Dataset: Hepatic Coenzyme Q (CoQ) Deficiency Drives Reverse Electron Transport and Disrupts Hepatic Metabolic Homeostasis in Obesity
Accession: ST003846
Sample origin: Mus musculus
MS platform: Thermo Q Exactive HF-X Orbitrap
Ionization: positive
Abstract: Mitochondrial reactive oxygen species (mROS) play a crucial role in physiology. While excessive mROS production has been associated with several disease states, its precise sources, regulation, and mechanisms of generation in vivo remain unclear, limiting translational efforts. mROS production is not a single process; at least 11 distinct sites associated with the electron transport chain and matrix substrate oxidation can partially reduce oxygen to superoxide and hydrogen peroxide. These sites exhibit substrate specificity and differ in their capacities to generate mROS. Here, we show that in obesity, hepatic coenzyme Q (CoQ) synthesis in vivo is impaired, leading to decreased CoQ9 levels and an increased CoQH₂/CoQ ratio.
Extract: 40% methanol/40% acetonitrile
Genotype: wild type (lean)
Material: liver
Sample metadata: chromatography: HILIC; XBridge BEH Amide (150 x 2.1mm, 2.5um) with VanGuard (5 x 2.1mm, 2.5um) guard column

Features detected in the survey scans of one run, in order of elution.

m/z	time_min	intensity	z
214.954	8.68	1.8e4	-
220.971	8.71	1.4e5	-
244.932	8.71	1.0e5	-
302.974	8.71	5.5e4	-
286.943	8.71	5.0e4	-
162.993	8.71	4.5e4	-
276.119	8.71	4.2e4	-
326.935	8.71	3.5e4	-
338.968	8.71	3.3e4	-
320.918	8.71	2.7e4	-
172.944	8.71	2.6e4	-
368.946	8.71	2.3e4	-
392.907	8.71	1.8e4	-
340.882	8.71	1.7e4	-
178.123	8.73	1.4e5	-
386.890	8.73	2.4e4	-
142.006	8.73	2.3e4	-
362.929	8.73	2.3e4	-
236.897	8.73	1.8e4	-
249.108	8.75	1.7e5	-
198.089	8.75	1.1e5	-
402.921	8.75	1.7e4	-
116.986	8.78	7.2e4	-
140.997	8.78	4.8e4	-
159.016	8.78	4.5e4	-
238.915	8.78	2.7e4	-
245.113	8.78	2.4e4	-
260.053	8.80	2.7e4	-
344.880	8.80	2.6e4	-
231.098	8.80	2.0e4	-
140.999	8.80	2.0e4	-
120.982	8.80	1.5e4	-
582.061	8.82	1.5e5	-
604.043	8.82	7.2e4	-
598.026	8.82	5.7e4	-
810.134	8.82	4.6e4	-
297.022	8.82	1.7e4	-
213.124	8.85	7.0e4	-
245.107	8.85	3.8e4	-
130.933	8.85	2.8e4	-
146.165	8.85	2.7e4	-
229.118	8.87	1.6e5	-
227.064	8.87	1.4e5	-
188.056	8.87	5.5e4	-
187.058	8.87	3.8e4	-
76.040	8.87	3.5e4	-
309.129	8.87	2.1e4	-
195.018	8.87	2.0e4	-
439.142	8.89	1.8e5	-
331.111	8.89	1.5e5	1
695.134	8.89	1.5e5	-
288.105	8.89	1.4e5	-
218.034	8.89	1.2e5	-
427.044	8.89	1.1e5	1
468.021	8.89	8.6e4	-
345.127	8.89	8.6e4	-
426.010	8.89	7.5e4	-
490.002	8.89	4.7e4	-
386.017	8.89	4.6e4	-
409.992	8.89	4.4e4	-
255.182	8.89	3.0e4	-
120.066	8.89	2.9e4	-
170.129	8.89	2.8e4	-
169.059	8.89	2.6e4	-
220.181	8.89	2.0e4	-
133.080	8.89	1.5e4	-
349.068	8.91	1.9e5	-
194.118	8.91	1.7e5	-
468.095	8.91	1.2e5	-
414.016	8.91	1.0e5	-
446.039	8.91	9.9e4	-
717.116	8.91	9.0e4	-
395.196	8.91	2.6e4	-
297.202	8.91	1.6e4	-
302.144	8.91	1.6e4	-
450.084	8.94	3.4e4	-
126.103	8.94	3.1e4	-
118.123	8.94	1.8e4	-
109.077	8.94	1.5e4	-
156.077	8.99	2.0e5	-
251.994	8.99	1.5e5	-
404.175	8.99	1.5e5	1
388.998	8.99	9.2e4	-
328.112	8.99	9.0e4	-
314.953	8.99	7.5e4	-
292.971	8.99	6.1e4	-
270.989	8.99	5.8e4	-
218.975	8.99	5.0e4	-
110.072	8.99	4.8e4	-
232.950	8.99	4.5e4	-
332.157	8.99	3.5e4	-
177.087	8.99	2.8e4	-
238.967	9.01	1.3e5	-
458.118	9.01	7.8e4	-
156.113	9.01	4.6e4	-
336.934	9.01	4.3e4	-
164.921	9.01	4.0e4	-
345.106	9.01	3.8e4	-
142.939	9.01	3.5e4	-
197.165	9.01	3.2e4	-
106.087	9.01	3.1e4	-
572.236	9.01	3.1e4	-
232.959	9.01	1.7e4	-
130.098	9.01	1.7e4	-
234.197	9.01	1.5e4	-
159.077	9.01	1.5e4	-
296.116	9.04	8.0e4	-
338.145	9.04	7.7e4	-
501.199	9.04	4.6e4	-
292.139	9.04	4.5e4	-
174.113	9.04	3.0e4	-
360.128	9.04	2.8e4	-
157.061	9.04	2.1e4	-
170.118	9.04	1.5e4	-
258.110	9.06	1.6e5	-
411.103	9.06	7.0e4	-
128.071	9.06	4.8e4	-
276.196	9.06	3.1e4	-
226.108	9.06	2.9e4	-
230.096	9.06	2.8e4	-
199.009	9.06	2.4e4	-
132.102	9.06	2.0e4	-
580.015	9.06	1.9e4	-
252.078	9.06	1.6e4	-
138.092	9.06	1.6e4	-
188.092	9.06	1.5e4	-
374.129	9.08	1.5e5	-
568.185	9.08	1.0e5	1
420.163	9.08	8.6e4	-
542.069	9.08	8.6e4	-
337.143	9.08	8.1e4	-
708.081	9.08	7.7e4	-
223.045	9.08	5.2e4	-
442.145	9.08	4.1e4	-
120.012	9.08	3.7e4	-
210.080	9.08	3.3e4	-
190.108	9.08	2.9e4	-
346.132	9.08	2.7e4	-
266.160	9.08	2.7e4	-
266.106	9.08	2.4e4	-
182.081	9.08	2.3e4	-
154.086	9.08	2.1e4	-
146.081	9.08	2.0e4	-
223.097	9.08	1.9e4	-
129.066	9.08	1.8e4	-
275.095	9.08	1.8e4	-
310.132	9.08	1.5e4	-
138.055	9.11	1.8e5	-
276.119	9.11	1.2e5	-
235.093	9.11	8.1e4	-
625.116	9.11	7.9e4	-
243.134	9.11	5.3e4	-
405.010	9.11	5.1e4	-
148.061	9.11	4.7e4	-
172.097	9.11	3.8e4	-
168.065	9.11	3.7e4	-
194.103	9.11	3.7e4	-
155.070	9.11	3.6e4	-
408.180	9.11	3.2e4	-
306.075	9.11	2.9e4	-
422.036	9.11	2.9e4	-
90.056	9.11	2.8e4	-
96.045	9.11	2.5e4	-
372.319	9.11	2.3e4	-
364.142	9.11	2.0e4	-
177.033	9.11	1.9e4	-
170.081	9.11	1.7e4	-
199.108	9.11	1.5e4	-
142.087	9.11	1.5e4	-
319.132	9.11	1.5e4	-
186.076	9.13	1.3e5	-
652.053	9.13	7.4e4	-
144.066	9.13	6.3e4	-
646.036	9.13	3.8e4	-
126.055	9.13	2.2e4	-
284.134	9.13	1.7e4	-
133.076	9.13	1.7e4	-
98.061	9.13	1.7e4	-
127.076	9.13	1.5e4	-
335.074	9.15	1.8e5	-
226.116	9.15	1.2e5	-
262.104	9.15	1.1e5	-
253.009	9.15	9.9e4	-
274.991	9.15	7.1e4	-
231.027	9.15	3.9e4	-
283.045	9.15	2.4e4	-
204.135	9.17	5.4e4	-
116.011	9.17	3.3e4	-
284.086	9.17	2.7e4	-
145.015	9.17	2.2e4	-
221.090	9.17	1.6e4	-
133.061	9.17	1.6e4	-
342.070	9.20	1.1e5	-
195.006	9.20	9.3e4	-
227.067	9.20	6.3e4	-
404.017	9.20	5.7e4	-
345.127	9.20	5.6e4	-
184.074	9.20	4.7e4	-
444.994	9.20	2.6e4	-
244.166	9.20	2.5e4	-
